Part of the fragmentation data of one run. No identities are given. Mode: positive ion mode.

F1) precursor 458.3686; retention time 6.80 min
m/z: 151.195 230.139 231.136 286.199 287.209 302.982 342.261 343.265 347.204 353.175
Int.: 130 414 132 483 159 125 999 339 150 132

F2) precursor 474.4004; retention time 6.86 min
m/z: 144.099 236.148 237.148 272.867 282.200 313.273 351.166 405.158 456.367 457.380
Int.: 111 999 131 60 75 77 60 120 190 221

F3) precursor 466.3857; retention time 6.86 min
m/z: 109.009 150.068 168.077 169.078 186.097 199.037 249.114 448.350 463.300 464.304
Int.: 146 573 999 300 134 126 151 164 506 511

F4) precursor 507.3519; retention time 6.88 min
m/z: 197.112 256.308 279.205 308.344 358.223 442.156 445.268 446.272 504.292 505.332
Int.: 325 367 337 319 349 313 999 479 337 355

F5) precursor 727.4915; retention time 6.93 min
m/z: 129.096 134.085 291.195 335.227 343.185 347.183 358.081 456.200 690.153 697.282
Int.: 999 784 874 803 767 803 767 803 803 784

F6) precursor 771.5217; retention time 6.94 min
m/z: 315.176 377.172 403.280 445.222 460.196 473.450 487.362 492.750 563.862 572.706
Int.: 958 856 897 876 958 999 836 958 897 815

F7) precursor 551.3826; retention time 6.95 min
m/z: 104.111 145.100 184.073 193.871 199.147 206.122 247.147 270.315 293.168 419.186
Int.: 632 515 601 406 406 422 398 999 726 390

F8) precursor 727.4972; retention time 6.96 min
m/z: 135.085 199.153 332.184 343.049 351.226 376.080 419.178 613.037 665.247 723.419
Int.: 704 737 786 770 754 754 999 737 704 721

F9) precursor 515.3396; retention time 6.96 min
m/z: 98.095 104.106 182.051 199.040 223.130 240.137 251.085 325.155 401.196 497.427
Int.: 525 999 556 494 525 515 546 597 474 576

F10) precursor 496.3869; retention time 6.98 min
m/z: 111.118 184.075 236.146 263.135 270.314 409.293 410.292 411.289 494.367 496.386
Int.: 374 748 358 251 255 999 259 231 295 295

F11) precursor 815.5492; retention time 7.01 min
m/z: 133.082 181.077 217.144 347.171 461.277 533.288 591.443 673.346 810.722 812.480
Int.: 713 634 793 634 745 650 650 634 682 999

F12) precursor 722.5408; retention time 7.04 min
m/z: 133.091 279.169 309.190 341.307 366.872 373.166 397.242 405.195 450.803 719.478
Int.: 749 796 734 827 734 734 687 734 765 999

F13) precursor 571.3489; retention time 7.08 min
m/z: 105.063 245.082 270.315 291.226 293.168 294.181 295.204 301.140 302.135 506.356
Int.: 144 214 242 165 456 162 185 999 198 147

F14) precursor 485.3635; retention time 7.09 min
m/z: 104.110 146.103 155.024 159.130 239.100 247.131 270.095 289.116 442.190 482.353
Int.: 477 249 289 259 254 294 264 249 325 999

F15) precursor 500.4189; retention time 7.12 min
m/z: 106.049 165.087 214.212 236.147 272.308 282.079 315.151 322.196 482.382 498.332
Int.: 296 280 255 999 255 280 285 290 606 290

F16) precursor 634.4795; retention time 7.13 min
m/z: 123.042 133.087 149.090 177.114 270.315 271.320 291.224 297.179 357.200 392.308
Int.: 597 930 643 620 999 735 964 723 769 735

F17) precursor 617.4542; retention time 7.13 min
m/z: 201.165 219.181 292.235 293.173 300.120 349.176 350.178 414.970 430.363 588.213
Int.: 225 211 211 344 220 999 348 220 371 229

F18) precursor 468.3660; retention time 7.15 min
m/z: 105.067 116.057 149.136 173.028 191.112 191.145 293.181 294.314 312.325 413.321
Int.: 153 153 153 167 150 150 150 999 294 159

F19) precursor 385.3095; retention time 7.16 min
m/z: 78.008 99.054 122.108 131.082 148.119 182.062 194.078 198.899 293.185 300.986
Int.: 830 861 953 799 953 830 999 769 830 922

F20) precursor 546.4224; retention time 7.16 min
m/z: 140.989 165.087 229.124 236.148 247.204 270.315 383.280 411.127 480.325 487.286
Int.: 477 999 495 828 603 873 567 486 567 486

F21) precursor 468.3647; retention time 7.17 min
m/z: 155.010 198.050 286.320 294.314 295.318 312.325 392.290 393.299 465.311 466.321
Int.: 161 69 109 999 203 251 120 59 57 71

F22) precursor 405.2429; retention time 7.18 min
m/z: 119.083 149.095 185.009 254.997 278.192 288.183 293.163 296.966 403.237 403.281
Int.: 400 391 400 408 391 487 999 391 504 521

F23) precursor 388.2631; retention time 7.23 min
m/z: 121.063 145.107 148.111 217.106 276.124 319.263 328.234 343.170 385.304 386.290
Int.: 363 466 355 385 999 348 355 385 533 370

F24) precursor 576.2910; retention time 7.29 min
m/z: 216.064 275.070 293.169 305.177 307.186 309.239 372.224 373.225 374.219 392.228
Int.: 297 239 436 243 324 289 999 332 902 305

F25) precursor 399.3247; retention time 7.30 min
m/z: 133.064 135.082 136.993 143.083 151.082 178.077 207.115 215.026 229.806 315.031
Int.: 761 729 793 682 936 999 745 745 714 745

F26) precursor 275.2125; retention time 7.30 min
m/z: 118.917 119.085 129.062 136.932 139.015 168.122 176.949 185.117 196.978 214.130
Int.: 999 433 486 716 495 477 477 521 610 442

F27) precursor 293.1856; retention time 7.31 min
m/z: 104.104 112.988 118.919 136.930 146.065 154.941 160.988 174.084 178.973 221.000
Int.: 401 299 299 999 344 316 423 310 559 316

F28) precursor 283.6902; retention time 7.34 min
m/z: 98.095 123.115 136.931 150.083 189.046 215.026 225.129 228.986 247.001 268.065
Int.: 799 999 926 836 890 799 926 872 999 872

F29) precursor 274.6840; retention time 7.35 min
m/z: 104.107 112.990 134.946 135.119 147.082 154.942 162.946 162.964 184.070 273.164
Int.: 620 591 663 423 379 401 561 445 416 999

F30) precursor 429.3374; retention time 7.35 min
m/z: 95.083 119.085 147.116 217.050 315.151 320.128 325.302 352.088 361.210 426.923
Int.: 812 781 781 890 843 781 812 968 999 796

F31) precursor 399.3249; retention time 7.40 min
m/z: 77.070 139.032 149.129 166.998 167.106 175.012 222.025 231.087 233.108 254.102
Int.: 733 557 696 620 557 999 557 594 594 632

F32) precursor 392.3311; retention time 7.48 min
m/z: 149.021 150.087 164.105 195.120 209.015 213.953 240.877 262.172 304.230 316.173
Int.: 763 627 899 445 481 500 500 999 454 481

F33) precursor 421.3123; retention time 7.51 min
m/z: 147.041 163.110 194.081 208.133 277.138 292.201 293.127 309.173 384.732 419.277
Int.: 353 353 360 353 413 360 376 353 406 999

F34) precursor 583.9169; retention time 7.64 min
m/z: 109.096 131.064 173.142 197.121 233.174 257.074 269.128 269.194 303.204 377.236
Int.: 869 888 906 906 906 925 943 999 925 906

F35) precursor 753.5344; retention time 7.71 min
m/z: 226.958 274.813 341.182 347.195 363.162 388.244 389.249 390.275 483.164 599.627
Int.: 101 89 104 144 112 999 277 102 168 84

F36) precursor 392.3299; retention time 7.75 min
m/z: 95.079 105.065 136.071 164.098 262.176 263.184 269.108 276.191 289.217 347.174
Int.: 100 96 151 96 999 144 96 228 98 131

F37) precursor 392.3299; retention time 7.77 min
m/z: 53.015 92.062 139.109 174.094 237.169 242.108 262.177 303.168 317.179 337.124
Int.: 191 202 202 209 165 191 999 169 169 184

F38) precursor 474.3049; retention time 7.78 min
m/z: 97.100 162.071 202.121 238.144 239.149 302.122 330.973 354.238 362.160 414.256
Int.: 234 250 313 535 333 293 218 290 583 999

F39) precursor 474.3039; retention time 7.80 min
m/z: 119.049 202.123 220.132 238.141 302.135 343.263 362.158 377.273 414.262 457.340
Int.: 386 523 579 565 365 386 999 351 792 358

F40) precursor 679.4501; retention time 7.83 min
m/z: 203.098 247.066 349.091 349.217 374.299 404.875 453.245 465.299 677.471 677.506
Int.: 711 629 643 780 999 698 657 657 698 780

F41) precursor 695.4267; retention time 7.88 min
m/z: 107.022 132.094 215.119 226.050 288.923 313.147 325.257 367.189 368.190 556.860
Int.: 443 443 443 433 603 452 481 443 999 490

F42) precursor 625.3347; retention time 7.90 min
m/z: 123.115 220.935 305.252 341.186 346.241 368.196 461.264 553.291 581.293 623.252
Int.: 590 999 722 915 638 867 771 674 602 722

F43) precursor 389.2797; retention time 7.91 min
m/z: 196.080 203.038 241.099 250.082 268.253 333.171 343.194 361.196 386.373 387.297
Int.: 250 241 223 250 228 267 999 254 232 232

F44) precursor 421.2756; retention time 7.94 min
m/z: 125.057 153.054 163.111 219.090 228.137 232.930 249.110 309.126 311.132 419.269
Int.: 349 999 275 280 291 291 396 386 280 539

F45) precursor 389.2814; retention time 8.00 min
m/z: 119.088 123.117 141.052 157.102 197.036 225.027 271.100 343.186 344.189 361.198
Int.: 287 293 408 293 276 321 281 999 597 356

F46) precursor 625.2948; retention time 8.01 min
m/z: 109.098 189.084 321.204 343.192 349.211 361.198 367.192 565.245 566.239 623.255
Int.: 376 390 370 999 486 568 424 595 671 540

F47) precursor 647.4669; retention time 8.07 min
m/z: 327.216 328.213 333.282 335.217 336.224 343.194 344.197 345.205 361.205 362.205
Int.: 187 110 108 874 226 999 235 159 158 108

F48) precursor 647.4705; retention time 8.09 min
m/z: 327.212 333.240 335.219 336.220 337.224 343.193 344.195 361.201 362.207 645.419
Int.: 72 95 999 199 81 415 157 159 97 94

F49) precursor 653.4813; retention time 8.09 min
m/z: 267.120 323.180 343.191 348.195 349.209 350.207 433.190 527.294 575.306 635.330
Int.: 350 812 334 323 999 571 424 334 498 431

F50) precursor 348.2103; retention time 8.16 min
m/z: 199.059 201.097 203.143 219.170 220.179 235.080 282.186 293.207 317.140 321.218
Int.: 182 192 155 999 293 155 161 256 293 168

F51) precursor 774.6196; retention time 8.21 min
m/z: 151.079 157.105 335.219 352.240 376.321 377.307 421.252 422.252 425.275 509.771
Int.: 160 200 170 167 920 180 999 557 157 157

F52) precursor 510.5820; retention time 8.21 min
m/z: 104.111 109.094 181.045 189.048 258.286 282.319 283.329 493.544 508.313 508.591
Int.: 712 674 999 712 662 899 724 786 999 662

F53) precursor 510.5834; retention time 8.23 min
m/z: 104.108 160.028 169.042 197.083 258.288 282.314 286.301 393.226 446.394 492.551
Int.: 556 483 467 999 572 443 500 411 411 483

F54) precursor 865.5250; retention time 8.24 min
m/z: 106.944 165.198 209.081 253.940 414.200 464.240 553.254 554.258 555.254 560.181
Int.: 152 148 152 171 171 158 999 772 231 155

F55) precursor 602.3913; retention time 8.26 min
m/z: 223.100 236.150 274.145 291.228 293.154 335.216 375.281 542.349 543.377 599.430
Int.: 288 309 382 602 999 602 460 345 361 345

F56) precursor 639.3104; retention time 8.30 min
m/z: 500.846 525.197 547.241 552.272 553.278 554.277 579.270 580.246 636.408 637.407
Int.: 160 169 312 999 906 189 281 191 265 166

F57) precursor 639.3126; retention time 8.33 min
m/z: 250.185 351.224 551.262 552.272 553.270 554.270 579.251 580.266 607.253 637.401
Int.: 438 385 443 999 919 406 422 449 454 539

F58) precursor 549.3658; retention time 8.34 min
m/z: 276.166 377.195 378.218 434.289 489.312 490.325 546.383 547.310 547.341 547.419
Int.: 928 581 938 642 867 999 642 938 744 602

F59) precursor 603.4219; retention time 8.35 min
m/z: 274.143 286.316 411.277 491.266 515.373 542.344 543.367 545.385 601.339 601.412
Int.: 619 636 570 496 652 999 496 570 594 487

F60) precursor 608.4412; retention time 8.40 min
m/z: 261.725 290.129 295.155 308.145 352.226 363.263 449.255 515.354 605.398 606.399
Int.: 578 999 883 705 988 599 599 568 747 631

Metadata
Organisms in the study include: Acropora, Porites
MS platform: maXis
Transect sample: C
Material: coral or algae tissue disc
Extract: 70% methanol
Method: maXis qTOF positive mode
Setting: Starbuck island
Project: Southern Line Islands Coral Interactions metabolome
